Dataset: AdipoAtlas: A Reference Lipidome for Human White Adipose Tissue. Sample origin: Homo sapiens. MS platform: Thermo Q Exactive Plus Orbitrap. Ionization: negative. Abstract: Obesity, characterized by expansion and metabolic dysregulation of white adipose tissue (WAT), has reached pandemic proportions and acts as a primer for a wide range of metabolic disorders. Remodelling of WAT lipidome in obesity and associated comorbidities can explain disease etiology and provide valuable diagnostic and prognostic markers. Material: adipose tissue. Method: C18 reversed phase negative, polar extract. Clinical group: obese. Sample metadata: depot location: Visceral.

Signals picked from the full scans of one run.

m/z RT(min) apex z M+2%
438.098 2.19 2.1e5 1 -
420.037 2.19 1.6e5 - -
491.121 2.19 1.1e5 - -
378.153 2.19 8.8e4 - -
267.160 2.19 7.2e4 - -
272.036 2.19 6.0e4 - -
419.122 2.19 5.8e4 - -
401.103 2.19 5.2e4 - -
413.125 2.19 5.1e4 - -
609.340 2.19 4.8e4 1 -
529.075 2.19 4.7e4 1 -
640.270 2.19 4.3e4 - -
449.310 2.19 4.2e4 - -
409.144 2.19 4.4e5 1 -
220.146 2.19 1.6e5 1 -
430.153 2.19 6.4e4 - -
559.108 2.19 5.4e4 1 -
391.074 2.19 4.5e4 - -
393.072 2.19 3.9e4 - -
331.149 2.20 3.9e4 - -
293.169 2.21 6.8e4 - -
422.104 2.21 6.4e4 - -
353.131 2.21 4.5e4 - -
293.185 2.23 6.8e4 - -
279.160 2.23 3.7e4 - -
187.134 2.24 2.0e5 1 -
288.936 2.24 6.1e4 - -
309.171 2.27 5.8e5 1 -
377.158 2.27 4.9e4 - -
307.116 2.32 9.7e4 1 -
304.909 2.32 4.0e4 - -
395.243 2.33 2.2e5 1 -
194.924 2.33 5.4e4 - -
195.139 2.34 2.5e5 - -
288.936 2.34 6.2e4 - -
201.149 2.41 4.4e4 - -
558.119 2.42 5.3e4 1 -
322.886 2.43 4.9e4 - -
459.202 2.43 3.7e4 - -
548.090 2.45 4.6e4 - -
538.061 2.45 4.6e4 - -
456.861 2.47 7.6e4 - -
388.873 2.49 8.9e4 - -
227.129 2.50 7.8e4 - -
194.082 2.51 2.2e5 1 -
288.936 2.51 6.8e4 - -
215.165 2.51 5.6e4 - -
128.878 2.51 7.0e4 - -
299.919 2.52 4.4e4 - -
230.766 2.53 1.0e5 - -
172.868 2.56 8.2e4 - -
232.764 2.57 1.1e5 - -
161.850 2.57 4.9e4 - -
207.918 2.57 4.8e4 - -
524.849 2.58 5.1e4 - -
310.857 2.58 4.2e4 - -
204.957 2.61 3.9e4 - -
170.871 2.63 1.3e5 - -
313.238 2.64 3.9e4 - -
249.149 2.64 4.9e4 - -
241.946 2.64 3.6e4 - -
192.929 2.67 1.3e5 - -
267.196 2.73 2.0e5 - -
160.842 2.77 1.4e5 - -
291.103 2.77 5.1e4 - -
288.936 2.78 7.0e4 - -
249.978 2.80 2.3e5 - -
311.186 2.80 9.2e4 - -
293.086 2.80 8.2e4 - -
311.223 2.80 7.5e4 - -
286.051 2.81 2.1e5 1 -
126.881 2.81 1.1e5 - -
327.993 2.81 6.1e4 - -
276.022 2.81 4.5e4 - -
319.098 2.81 3.8e4 - -
325.202 2.82 4.7e4 - -
329.991 2.82 4.1e4 - -
157.123 2.84 8.7e4 - -
333.135 2.88 6.0e5 1 -
297.153 2.88 4.1e5 1 -
401.122 2.88 1.4e5 1 -
323.106 2.88 1.0e5 1 -
395.105 2.88 7.5e4 - -
469.110 2.88 6.9e4 - -
463.093 2.88 5.4e4 - -
229.920 2.88 5.1e4 - -
350.125 2.89 1.5e5 1 -
164.836 2.89 4.8e4 - -
176.979 2.89 4.4e4 - -
201.149 2.89 3.6e4 - -
365.140 2.90 3.9e4 - -
162.839 2.91 1.3e5 - -
288.936 2.93 7.6e4 - -
260.916 2.94 4.4e4 - -
437.254 2.95 2.5e5 1 -
234.761 2.95 7.4e4 - -
293.139 3.03 7.9e4 - -
288.936 3.04 7.2e4 - -
171.139 3.05 1.2e5 - -
239.165 3.10 5.1e4 - -
427.858 3.13 3.9e4 - -
660.167 3.15 5.2e4 1 -
592.836 3.15 3.6e4 - -
277.181 3.18 1.4e5 1 -
239.067 3.19 1.5e5 1 -
322.166 3.21 7.0e4 - -
295.173 3.30 5.8e4 - -
501.099 3.35 5.3e4 - -
391.285 3.38 4.1e4 - -
293.212 3.41 6.2e4 - -
288.936 3.43 9.0e4 - -
390.874 3.44 3.6e4 - -
222.985 3.47 5.2e4 - -
277.144 3.48 5.2e4 - -
458.861 3.49 3.7e4 - -
450.926 3.51 3.6e4 - -
295.228 3.53 9.2e4 1 -
394.296 3.55 1.1e5 - -
247.170 3.58 4.6e4 - -
303.153 3.60 1.5e5 1 -
447.143 3.60 5.0e4 - -
379.156 3.61 1.6e5 1 -
300.067 3.61 5.0e4 - -
134.865 3.66 6.7e5 - -
310.177 3.66 1.8e5 1 -
479.265 3.66 5.4e4 - -
313.164 3.66 5.3e4 - -
393.249 3.66 4.9e4 - -
445.149 3.66 4.0e4 - -
291.160 3.69 5.3e4 - -
377.161 3.70 1.5e5 - -
415.317 3.70 4.7e4 1 -
271.228 3.73 5.0e4 - -
325.202 3.73 2.3e5 1 -
315.254 3.73 1.3e5 - -
328.903 3.81 7.8e4 - -
288.936 3.83 1.0e5 - -
330.899 3.91 3.6e4 - -
294.953 3.99 1.3e5 - -
206.972 4.04 9.2e5 - -
243.196 4.06 4.4e4 - -
221.154 4.08 6.3e4 - -
353.200 4.09 6.1e5 1 4
295.228 4.09 5.5e5 1 -
421.188 4.09 6.6e4 1 -
363.215 4.09 5.1e4 - -
277.181 4.19 1.0e5 - -
293.212 4.23 5.1e4 - -
319.228 4.26 2.4e5 1 -
387.156 4.26 5.5e4 - -
489.214 4.34 5.6e4 - -
465.213 4.34 3.5e4 - -
206.972 4.35 9.5e5 - -
421.226 4.36 4.4e5 1 -
397.226 4.36 2.8e5 1 -
339.217 4.36 7.7e4 1 -
398.886 4.36 3.6e4 - -
288.936 4.37 9.6e4 - -
234.150 4.37 3.9e4 - -
393.171 4.41 1.9e5 - -
170.833 4.41 7.1e4 - -
168.836 4.41 5.2e4 - -
172.830 4.42 3.9e4 - -
461.159 4.43 7.2e4 - -
394.175 4.43 3.7e4 - -
288.936 4.46 9.2e4 - -
441.252 4.48 1.4e5 1 -
250.145 4.51 8.5e5 1 -
294.182 4.53 1.7e5 - -
172.958 4.55 4.6e4 - -
297.243 4.57 1.7e5 1 -
210.949 4.57 3.7e4 - -
485.279 4.58 6.8e4 - -
361.166 4.59 2.4e5 1 -
256.955 4.59 1.6e5 - -
429.154 4.60 6.1e4 - -
378.156 4.60 5.5e4 - -
351.138 4.60 4.2e4 - -
507.272 4.60 3.7e4 - -
319.228 4.64 2.6e5 1 -
538.315 4.64 8.8e4 1 -
357.207 4.82 3.9e5 1 -
371.222 4.82 1.0e5 1 -
289.181 4.91 4.6e4 - -
136.872 4.92 5.5e4 - -
423.140 4.93 4.3e4 - -
443.197 4.94 5.7e4 1 -
115.920 4.94 7.1e5 - -
134.875 4.95 4.5e4 - -
386.249 4.95 4.1e4 - -
433.168 4.96 5.9e4 1 -
249.149 4.98 1.5e5 1 -
414.244 4.98 7.3e4 - -
257.212 5.00 3.8e4 - -
422.327 5.02 5.7e4 1 -
589.334 5.03 6.7e4 - -
206.972 5.08 8.4e5 - -
345.228 5.08 4.2e4 - -
588.330 5.09 2.0e5 - -
385.140 5.09 7.8e4 - -
